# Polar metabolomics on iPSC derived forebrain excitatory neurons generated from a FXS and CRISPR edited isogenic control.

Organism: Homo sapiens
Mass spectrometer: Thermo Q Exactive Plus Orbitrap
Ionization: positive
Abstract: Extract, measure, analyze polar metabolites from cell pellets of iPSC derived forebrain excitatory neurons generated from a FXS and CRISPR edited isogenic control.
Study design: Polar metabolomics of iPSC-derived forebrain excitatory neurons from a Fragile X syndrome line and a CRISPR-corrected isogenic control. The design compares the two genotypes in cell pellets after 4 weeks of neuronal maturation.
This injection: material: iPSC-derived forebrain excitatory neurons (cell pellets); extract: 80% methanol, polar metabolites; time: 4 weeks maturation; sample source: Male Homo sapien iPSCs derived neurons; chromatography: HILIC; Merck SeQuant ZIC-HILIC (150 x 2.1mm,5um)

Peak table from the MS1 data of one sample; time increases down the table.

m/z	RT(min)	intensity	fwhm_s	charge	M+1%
163.148	1.99	1.2e5	11	-	-
362.217	2.01	3.8e5	11	-	-
293.191	2.01	3.1e5	11	-	-
348.201	2.01	3.0e5	16	-	-
491.189	2.01	2.9e5	9	-	-
360.237	2.01	2.7e5	14	-	-
748.583	2.01	2.4e5	21	-	-
416.228	2.01	2.3e5	11	-	-
678.506	2.01	2.3e5	10	-	-
383.279	2.01	2.3e5	11	-	-
346.222	2.01	2.2e5	16	-	-
297.242	2.01	2.2e5	13	-	-
291.253	2.01	2.1e5	11	-	-
341.174	2.01	2.1e5	9	-	-
313.237	2.01	2.0e5	7	-	-
814.625	2.01	1.9e5	18	-	-
169.122	2.01	1.9e5	18	-	-
309.217	2.01	1.7e5	7	-	-
159.117	2.01	1.7e5	6	-	-
404.264	2.01	1.6e5	6	-	-
415.174	2.01	1.6e5	6	-	-
335.279	2.01	1.6e5	9	-	-
163.075	2.01	1.6e5	21	-	-
279.195	2.01	1.5e5	9	-	-
436.254	2.01	1.5e5	10	-	-
191.143	2.01	1.5e5	11	-	-
444.259	2.01	1.4e5	10	-	-
390.248	2.01	1.1e5	6	-	-
281.211	2.01	1.1e5	9	-	-
147.065	2.04	4.2e5	10	-	-
295.227	2.04	3.8e5	10	-	-
304.175	2.04	3.7e5	10	-	-
392.228	2.04	3.6e5	11	-	-
449.345	2.04	3.6e5	10	-	-
506.493	2.04	3.4e5	24	-	-
119.086	2.04	3.2e5	11	-	-
701.558	2.04	3.0e5	11	-	-
93.070	2.04	3.0e5	11	-	-
311.185	2.04	3.0e5	11	-	-
209.154	2.04	2.9e5	18	-	-
